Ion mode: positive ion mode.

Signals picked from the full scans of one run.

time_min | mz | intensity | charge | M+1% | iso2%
13.66 | 149.944 | 2.0e1 | - | - | -
13.66 | 283.283 | 1.5e1 | - | - | -
13.66 | 119.965 | 1.1e1 | - | - | -
13.66 | 154.978 | 1.0e1 | - | - | -
13.69 | 112.526 | 1.4e1 | - | - | -
13.69 | 133.939 | 9.1e0 | - | - | -
13.69 | 424.372 | 6.1e0 | - | - | -
13.72 | 297.095 | 1.3e1 | - | - | -
13.72 | 135.982 | 1.1e1 | - | - | -
13.72 | 181.937 | 8.1e0 | - | - | -
13.72 | 109.520 | 8.1e0 | - | - | -
13.72 | 819.648 | 4.1e0 | - | - | -
13.74 | 153.136 | 9.1e0 | - | - | -
13.74 | 118.965 | 7.1e0 | - | - | -
13.74 | 103.964 | 6.1e0 | - | - | -
13.76 | 685.580 | 8.1e0 | - | - | -
13.77 | 143.004 | 1.7e1 | - | - | -
13.77 | 102.513 | 1.4e1 | - | - | -
13.77 | 313.917 | 7.1e0 | - | - | -
13.79 | 113.022 | 1.3e1 | - | - | -
13.79 | 834.665 | 1.0e1 | - | - | -
13.79 | 293.900 | 1.0e1 | - | - | -
13.79 | 597.484 | 6.8e0 | - | - | -
13.81 | 512.447 | 1.2e1 | - | - | -
13.81 | 102.095 | 1.2e1 | - | - | -
13.81 | 775.612 | 6.1e0 | - | - | -
13.83 | 284.929 | 1.2e1 | - | - | -
13.83 | 452.422 | 9.1e0 | - | - | -
13.83 | 572.495 | 6.1e0 | - | - | -
13.83 | 135.939 | 6.1e0 | - | - | -
13.84 | 730.592 | 1.1e1 | - | - | -
13.84 | 187.932 | 9.1e0 | - | - | -
13.84 | 391.840 | 5.1e0 | - | - | -
13.84 | 225.002 | 5.1e0 | - | - | -
13.86 | 747.599 | 2.0e1 | - | - | -
13.86 | 108.523 | 1.5e1 | - | - | -
13.88 | 250.875 | 1.4e1 | - | - | -
13.88 | 716.584 | 1.1e1 | - | - | -
13.88 | 158.970 | 8.1e0 | - | - | -
13.88 | 281.070 | 7.1e0 | - | - | -
13.88 | 483.440 | 7.1e0 | - | - | -
13.88 | 393.248 | 5.1e0 | - | - | -
13.89 | 685.554 | 1.4e1 | - | - | -
13.89 | 149.030 | 1.0e1 | - | - | -
13.89 | 761.641 | 8.1e0 | - | - | -
13.91 | 125.981 | 6.0e0 | - | - | -
13.91 | 144.971 | 5.1e0 | - | - | -
13.93 | 672.564 | 1.5e1 | - | - | -
13.93 | 119.969 | 7.1e0 | - | - | -
13.94 | 244.898 | 9.1e0 | - | - | -
13.94 | 707.545 | 7.0e0 | - | - | -
13.94 | 146.968 | 6.9e0 | - | - | -
13.96 | 391.312 | 1.6e1 | - | - | -
13.96 | 686.574 | 1.3e1 | - | - | -
13.96 | 112.976 | 7.1e0 | - | - | -
13.96 | 170.110 | 6.1e0 | - | - | -
13.96 | 421.364 | 5.1e0 | - | - | -
13.98 | 187.937 | 1.3e1 | - | - | -
14.00 | 716.602 | 1.1e1 | - | - | -
14.00 | 597.475 | 6.1e0 | - | - | -
14.00 | 774.609 | 5.2e0 | - | - | -
14.01 | 584.508 | 1.9e1 | - | - | -
14.01 | 149.943 | 1.6e1 | - | - | -
14.01 | 628.523 | 1.5e1 | - | - | -
14.01 | 377.351 | 8.1e0 | - | - | -
14.03 | 297.099 | 1.5e1 | - | - | -
14.03 | 135.981 | 1.2e1 | - | - | -
14.05 | 224.000 | 1.7e1 | - | - | -
14.05 | 100.965 | 1.5e1 | - | - | -
14.05 | 112.965 | 3.0e0 | - | - | -
14.08 | 509.428 | 1.2e1 | - | - | -
14.08 | 158.974 | 1.2e1 | - | - | -
14.08 | 267.288 | 6.6e0 | - | - | -
14.08 | 109.522 | 5.1e0 | - | - | -
14.10 | 540.479 | 1.7e1 | - | - | -
14.10 | 293.912 | 1.1e1 | - | - | -
14.10 | 179.087 | 7.1e0 | - | - | -
14.11 | 116.971 | 8.1e0 | - | - | -
14.11 | 133.940 | 5.1e0 | - | - | -
14.13 | 445.151 | 1.6e1 | - | - | -
14.13 | 250.879 | 1.3e1 | - | - | -
14.13 | 804.630 | 7.1e0 | - | - | -
14.13 | 100.408 | 5.1e0 | - | - | -
14.15 | 445.139 | 1.2e1 | - | - | -
14.15 | 223.079 | 7.1e0 | - | - | -
14.15 | 283.872 | 6.1e0 | - | - | -
14.15 | 112.974 | 4.1e0 | - | - | -
14.17 | 281.064 | 1.1e1 | - | - | -
14.17 | 484.419 | 1.0e1 | - | - | -
14.17 | 422.410 | 6.6e0 | - | - | -
14.18 | 452.418 | 1.9e1 | - | - | -
14.18 | 540.484 | 1.6e1 | - | - | -
14.18 | 112.524 | 7.1e0 | - | - | -
14.20 | 716.595 | 1.7e1 | - | - | -
14.20 | 628.539 | 1.2e1 | - | - | -
14.22 | 685.542 | 9.1e0 | - | - | -
14.27 | 438.400 | 1.4e1 | - | - | -
14.27 | 143.001 | 1.4e1 | - | - | -
14.28 | 128.040 | 1.1e1 | - | - | -
14.28 | 313.918 | 9.1e0 | - | - | -
14.28 | 179.076 | 5.3e0 | - | - | -
14.30 | 509.432 | 1.2e1 | - | - | -
14.30 | 181.935 | 8.1e0 | - | - | -
14.30 | 158.970 | 8.1e0 | - | - | -
14.32 | 571.504 | 2.0e1 | - | - | -
14.32 | 352.333 | 9.1e0 | - | - | -
14.34 | 106.913 | 7.1e0 | - | - | -
14.35 | 715.233 | 6.1e0 | - | - | -
14.35 | 100.362 | 6.1e0 | - | - | -
14.37 | 484.410 | 6.1e0 | - | - | -
14.37 | 135.935 | 6.1e0 | - | - | -
14.39 | 224.005 | 2.0e1 | - | - | -
14.39 | 421.380 | 1.2e1 | - | - | -
14.39 | 108.918 | 6.1e0 | - | - | -
14.39 | 454.407 | 4.1e0 | - | - | -
14.40 | 496.456 | 2.1e1 | - | - | -
14.40 | 102.515 | 1.1e1 | - | - | -
14.40 | 584.497 | 8.1e0 | - | - | -
14.40 | 111.125 | 3.0e0 | - | - | -
14.42 | 147.944 | 1.2e1 | - | - | -
14.42 | 281.078 | 1.0e1 | - | - | -
14.42 | 185.939 | 7.1e0 | - | - | -
14.44 | 716.593 | 8.1e0 | - | - | -
14.44 | 119.972 | 5.0e0 | - | - | -
14.45 | 452.425 | 2.0e1 | - | - | -
14.45 | 443.360 | 8.1e0 | - | - | -
14.47 | 422.400 | 1.2e1 | - | - | -
14.49 | 111.528 | 1.5e1 | - | - | -
14.49 | 244.899 | 1.1e1 | - | - | -
14.49 | 540.479 | 9.1e0 | - | - | -
14.49 | 760.621 | 9.1e0 | - | - | -
14.51 | 655.317 | 1.3e1 | - | - | -
14.52 | 313.924 | 1.0e1 | - | - | -
14.52 | 172.993 | 8.1e0 | - | - | -
14.52 | 137.979 | 7.1e0 | - | - | -
14.54 | 392.303 | 8.4e0 | - | - | -
14.54 | 149.031 | 8.1e0 | - | - | -
14.56 | 716.255 | 6.1e0 | - | - | -
14.56 | 114.967 | 6.1e0 | - | - | -
14.56 | 366.340 | 5.1e0 | - | - | -
14.57 | 187.936 | 1.1e1 | - | - | -
14.57 | 468.417 | 7.6e0 | - | - | -
14.57 | 158.968 | 5.1e0 | - | - | -
14.59 | 338.363 | 1.9e1 | - | - | -
14.59 | 153.140 | 1.3e1 | - | - | -
14.59 | 189.938 | 5.1e0 | - | - | -
14.61 | 313.931 | 8.1e0 | - | - | -
14.62 | 183.974 | 1.1e1 | - | - | -
14.62 | 135.978 | 1.0e1 | - | - | -
14.64 | 297.101 | 1.6e1 | - | - | -
14.64 | 484.403 | 8.2e0 | - | - | -
14.64 | 756.604 | 4.1e0 | - | - | -
14.66 | 241.907 | 1.1e1 | - | - | -
14.68 | 241.899 | 1.0e1 | - | - | -
14.69 | 531.421 | 7.1e0 | - | - | -
14.69 | 600.499 | 4.1e0 | - | - | -
14.71 | 637.349 | 1.6e1 | - | - | -
14.71 | 128.042 | 8.1e0 | - | - | -
14.73 | 245.897 | 2.0e1 | - | - | -
14.73 | 153.141 | 1.4e1 | - | - | -
14.73 | 615.531 | 1.1e1 | - | - | -
14.76 | 440.385 | 6.2e0 | - | - | -
14.76 | 102.135 | 6.1e0 | - | - | -
14.76 | 177.069 | 5.1e0 | - | - | -
14.78 | 241.902 | 1.4e1 | - | - | -
14.78 | 181.940 | 6.1e0 | - | - | -
14.78 | 364.367 | 5.1e0 | - | - | -
14.79 | 223.081 | 7.1e0 | - | - | -
14.81 | 141.966 | 1.8e1 | - | - | -
14.81 | 224.004 | 1.2e1 | - | - | -
14.81 | 135.983 | 9.1e0 | - | - | -
14.81 | 171.157 | 8.1e0 | - | - | -
14.83 | 144.984 | 8.1e0 | - | - | -
14.83 | 185.931 | 5.1e0 | - | - | -
14.83 | 472.466 | 5.1e0 | - | - | -
14.85 | 927.308 | 9.1e0 | - | - | -
14.86 | 391.305 | 1.3e1 | - | - | -
14.86 | 282.067 | 4.1e0 | - | - | -
14.88 | 284.932 | 1.3e1 | - | - | -
14.88 | 527.476 | 1.1e1 | - | - | -
14.88 | 615.519 | 1.0e1 | - | - | -
14.88 | 297.096 | 1.0e1 | - | - | -
14.88 | 183.974 | 9.1e0 | - | - | -
14.88 | 540.478 | 8.1e0 | - | - | -
14.90 | 100.454 | 7.8e0 | - | - | -
14.90 | 174.969 | 6.1e0 | - | - | -
14.90 | 102.512 | 4.1e0 | - | - | -
14.91 | 141.995 | 1.4e1 | - | - | -
14.91 | 498.432 | 8.1e0 | - | - | -
14.93 | 114.959 | 5.1e0 | - | - | -
14.93 | 619.463 | 5.1e0 | - | - | -
14.93 | 378.367 | 3.0e0 | - | - | -
14.95 | 354.196 | 5.1e0 | - | - | -
14.95 | 402.854 | 4.1e0 | - | - | -
14.96 | 101.972 | 2.0e1 | - | - | -
14.96 | 147.943 | 2.0e1 | - | - | -
14.96 | 746.610 | 1.0e1 | - | - | -
14.96 | 496.457 | 7.1e0 | - | - | -
14.98 | 153.139 | 1.6e1 | - | - | -
14.98 | 715.248 | 1.3e1 | - | - | -
14.98 | 247.894 | 9.1e0 | - | - | -
14.98 | 124.969 | 7.1e0 | - | - | -
14.98 | 465.415 | 5.1e0 | - | - | -
14.98 | 176.967 | 3.2e0 | - | - | -
15.00 | 141.969 | 1.8e1 | - | - | -
15.00 | 297.103 | 1.2e1 | - | - | -
15.00 | 716.596 | 1.0e1 | - | - | -
15.00 | 135.939 | 6.1e0 | - | - | -
15.00 | 461.738 | 3.0e0 | - | - | -
15.02 | 246.896 | 9.1e0 | - | - | -
15.02 | 157.002 | 6.1e0 | - | - | -
15.02 | 399.330 | 4.1e0 | - | - | -
15.05 | 241.898 | 1.9e1 | - | - | -
15.05 | 297.106 | 1.1e1 | - | - | -
15.05 | 108.522 | 1.1e1 | - | - | -
15.05 | 109.522 | 7.8e0 | - | - | -
15.05 | 335.296 | 6.1e0 | - | - | -
15.05 | 443.383 | 4.9e0 | - | - | -
15.07 | 111.529 | 1.7e1 | - | - | -
15.07 | 112.522 | 1.6e1 | - | - | -
15.07 | 927.277 | 1.5e1 | - | - | -
15.07 | 482.438 | 1.5e1 | - | - | -
15.07 | 482.848 | 6.1e0 | - | - | -
15.08 | 135.981 | 1.8e1 | - | - | -
15.08 | 102.135 | 1.0e1 | - | - | -
15.08 | 354.361 | 6.1e0 | - | - | -
15.10 | 144.993 | 1.5e1 | - | - | -
15.10 | 113.020 | 1.0e1 | - | - | -
15.10 | 205.100 | 6.1e0 | - | - | -
15.10 | 597.512 | 4.1e0 | - | - | -
15.12 | 284.933 | 1.9e1 | - | - | -
15.12 | 172.994 | 1.3e1 | - | - | -
15.12 | 133.944 | 8.1e0 | - | - | -
15.13 | 174.984 | 9.8e0 | - | - | -
15.13 | 313.935 | 9.1e0 | - | - | -
15.13 | 136.028 | 8.2e0 | - | - | -
15.13 | 200.989 | 5.1e0 | - | - | -
15.15 | 186.994 | 1.8e1 | - | - | -
15.15 | 102.015 | 9.1e0 | - | - | -
15.17 | 715.246 | 1.9e1 | - | - | -
15.17 | 102.516 | 1.0e1 | - | - | -
15.20 | 119.968 | 1.5e1 | - | - | -
15.20 | 149.034 | 1.1e1 | - | - | -
15.22 | 702.571 | 1.8e1 | 1 | 61 | -
15.22 | 746.607 | 1.3e1 | - | - | -
15.22 | 484.412 | 9.1e0 | - | - | -
15.22 | 151.103 | 5.6e0 | - | - | -
15.22 | 760.253 | 5.1e0 | - | - | -
15.22 | 642.546 | 5.1e0 | - | - | -
15.24 | 100.628 | 8.1e0 | - | - | -
15.24 | 236.183 | 8.1e0 | - | - | -
15.24 | 128.036 | 5.1e0 | - | - | -
15.24 | 352.340 | 5.1e0 | - | - | -
15.25 | 427.408 | 1.9e1 | - | - | -
15.25 | 928.314 | 1.5e1 | - | - | -
15.25 | 281.066 | 6.1e0 | - | - | -
15.27 | 183.972 | 1.5e1 | - | - | -
15.27 | 108.524 | 1.3e1 | - | - | -
15.27 | 438.403 | 1.2e1 | - | - | -
15.27 | 660.571 | 1.1e1 | - | - | -
15.27 | 687.246 | 5.1e0 | - | - | -
15.29 | 137.978 | 1.5e1 | - | - | -
15.29 | 188.975 | 9.1e0 | - | - | -
15.30 | 103.964 | 1.6e1 | - | - | -
15.30 | 482.444 | 1.5e1 | - | - | -
15.30 | 716.232 | 1.2e1 | - | - | -
15.32 | 140.980 | 1.9e1 | - | - | -
15.32 | 102.513 | 1.2e1 | - | - | -
15.32 | 114.970 | 1.1e1 | - | - | -
15.32 | 300.912 | 8.1e0 | - | - | -
15.32 | 498.419 | 8.1e0 | - | - | -
15.34 | 659.550 | 1.1e1 | - | - | -
15.34 | 105.964 | 6.3e0 | - | - | -
15.34 | 690.521 | 6.1e0 | - | - | -
15.36 | 112.526 | 1.1e1 | - | - | -
15.36 | 541.481 | 4.1e0 | - | - | -
15.37 | 106.914 | 1.3e1 | - | - | -
15.37 | 355.314 | 4.1e0 | - | - | -
15.39 | 158.971 | 9.1e0 | - | - | -
15.39 | 136.028 | 8.1e0 | - | - | -
15.39 | 687.246 | 5.1e0 | - | - | -
15.39 | 341.911 | 5.1e0 | - | - | -
15.39 | 109.517 | 3.0e0 | - | - | -
15.41 | 715.235 | 2.0e1 | - | - | -
15.41 | 270.291 | 1.3e1 | - | - | -
15.41 | 113.022 | 7.1e0 | - | - | -
15.41 | 101.691 | 5.1e0 | - | - | -
15.41 | 554.499 | 5.1e0 | - | - | -
15.42 | 339.366 | 1.1e1 | - | - | -
15.42 | 299.915 | 5.1e0 | - | - | -
15.42 | 100.335 | 3.0e0 | - | - | -
15.44 | 170.105 | 1.5e1 | - | - | -
15.46 | 171.162 | 1.3e1 | - | - | -
15.46 | 791.260 | 1.1e1 | - | - | -
15.46 | 247.897 | 1.0e1 | - | - | -
15.46 | 114.965 | 9.0e0 | - | - | -
15.46 | 124.972 | 8.3e0 | - | - | -
15.46 | 103.098 | 7.1e0 | - | - | -
15.46 | 128.038 | 6.1e0 | - | - | -
15.47 | 241.905 | 1.4e1 | - | - | -
15.47 | 284.322 | 8.1e0 | - | - | -
15.49 | 302.916 | 1.9e1 | - | - | -
15.49 | 284.929 | 1.5e1 | - | - | -
15.49 | 244.896 | 1.4e1 | - | - | -
15.49 | 392.300 | 1.0e1 | - | - | -
15.49 | 124.969 | 6.1e0 | - | - | -
15.49 | 205.099 | 4.1e0 | - | - | -
15.51 | 144.987 | 1.9e1 | - | - | -
15.51 | 339.359 | 1.1e1 | - | - | -
15.51 | 452.428 | 1.1e1 | - | - | -
15.51 | 571.494 | 9.1e0 | - | - | -
15.51 | 428.401 | 8.5e0 | - | - | -
15.51 | 366.336 | 5.1e0 | - | - | -
15.53 | 103.968 | 1.5e1 | - | - | -
15.53 | 172.994 | 1.1e1 | - | - | -
15.53 | 584.520 | 7.1e0 | - | - | -
15.53 | 304.914 | 6.1e0 | - | - | -
15.54 | 536.190 | 1.7e1 | - | - | -
15.56 | 171.158 | 1.7e1 | - | - | -
15.56 | 615.515 | 1.2e1 | - | - | -
15.56 | 102.139 | 1.0e1 | - | - | -
15.58 | 141.003 | 2.0e1 | - | - | -
15.58 | 108.912 | 1.2e1 | - | - | -
15.58 | 141.966 | 1.2e1 | - | - | -
15.58 | 672.553 | 7.1e0 | - | - | -
15.59 | 537.199 | 1.8e1 | - | - | -
15.59 | 410.367 | 5.1e0 | - | - | -
15.61 | 109.521 | 6.1e0 | - | - | -
15.61 | 447.365 | 5.1e0 | - | - | -
15.63 | 112.522 | 9.1e0 | - | - | -
15.63 | 328.309 | 8.8e0 | - | - | -
15.63 | 236.185 | 8.7e0 | - | - | -
15.63 | 791.262 | 8.1e0 | - | - | -
15.63 | 100.658 | 4.1e0 | - | - | -
15.66 | 702.577 | 1.8e1 | - | - | -
15.66 | 102.011 | 5.3e0 | - | - | -
15.68 | 482.435 | 1.9e1 | - | - | -
15.68 | 438.399 | 1.2e1 | - | - | -
15.68 | 149.037 | 8.1e0 | - | - | -
15.70 | 396.357 | 1.3e1 | - | - | -
15.70 | 429.433 | 1.1e1 | - | - | -
15.70 | 498.435 | 6.4e0 | - | - | -
15.70 | 468.427 | 5.1e0 | - | - | -
15.70 | 105.955 | 4.1e0 | - | - | -
15.71 | 144.992 | 1.3e1 | - | - | -
15.71 | 171.161 | 1.2e1 | - | - | -
15.71 | 716.251 | 1.1e1 | - | - | -
15.73 | 538.190 | 1.5e1 | - | - | -
15.73 | 106.917 | 1.1e1 | - | - | -
15.73 | 702.569 | 1.0e1 | - | - | -
15.73 | 452.420 | 9.1e0 | - | - | -
15.73 | 281.069 | 5.1e0 | - | - | -
15.75 | 527.457 | 1.0e1 | - | - | -
15.75 | 335.304 | 8.2e0 | - | - | -
15.76 | 145.964 | 1.9e1 | - | - | -
15.78 | 392.305 | 1.1e1 | - | - | -
15.81 | 487.382 | 6.1e0 | - | - | -
15.83 | 715.240 | 1.6e1 | - | - | -
15.85 | 141.973 | 1.2e1 | - | - | -
15.85 | 405.954 | 1.1e1 | - | - | -
15.85 | 186.998 | 9.1e0 | - | - | -
15.87 | 173.000 | 1.2e1 | - | - | -
15.87 | 928.322 | 8.1e0 | - | - | -
15.87 | 349.315 | 6.1e0 | - | - | -
15.87 | 122.090 | 3.0e0 | - | - | -
15.88 | 184.997 | 1.8e1 | - | - | -
15.88 | 291.263 | 8.0e0 | - | - | -
15.88 | 529.448 | 7.1e0 | - | - | -
15.88 | 519.178 | 5.1e0 | - | - | -
15.88 | 717.238 | 5.1e0 | - | - | -
15.90 | 170.107 | 1.7e1 | - | - | -
15.90 | 106.914 | 1.5e1 | - | - | -
15.90 | 352.339 | 1.4e1 | - | - | -
15.90 | 397.223 | 1.0e1 | - | - | -
15.90 | 279.179 | 7.1e0 | - | - | -
15.92 | 440.382 | 1.5e1 | - | - | -
15.95 | 171.160 | 1.2e1 | - | - | -
15.95 | 236.182 | 1.2e1 | - | - | -
15.95 | 103.967 | 1.1e1 | - | - | -
15.95 | 684.259 | 8.2e0 | - | - | -
15.95 | 401.310 | 6.4e0 | - | - | -
15.95 | 529.462 | 6.1e0 | - | - | -
15.97 | 482.438 | 1.6e1 | - | - | -
15.97 | 611.220 | 9.1e0 | - | - | -
15.98 | 284.928 | 9.8e0 | - | - | -
15.98 | 394.373 | 8.1e0 | - | - | -
15.98 | 496.442 | 5.1e0 | - | - | -
16.00 | 101.018 | 1.2e1 | - | - | -
16.00 | 106.911 | 9.1e0 | - | - | -
16.00 | 758.262 | 7.1e0 | - | - | -
16.02 | 610.226 | 1.3e1 | - | - | -
16.02 | 124.092 | 6.1e0 | - | - | -
16.04 | 538.197 | 1.4e1 | - | - | -
16.04 | 120.063 | 4.1e0 | - | - | -
16.05 | 103.964 | 1.1e1 | - | - | -
16.07 | 102.134 | 1.5e1 | - | - | -
16.07 | 228.210 | 1.4e1 | - | - | -
16.07 | 527.476 | 1.2e1 | - | - | -
16.07 | 462.292 | 2.0e0 | - | - | -
16.09 | 141.975 | 8.1e0 | - | - | -
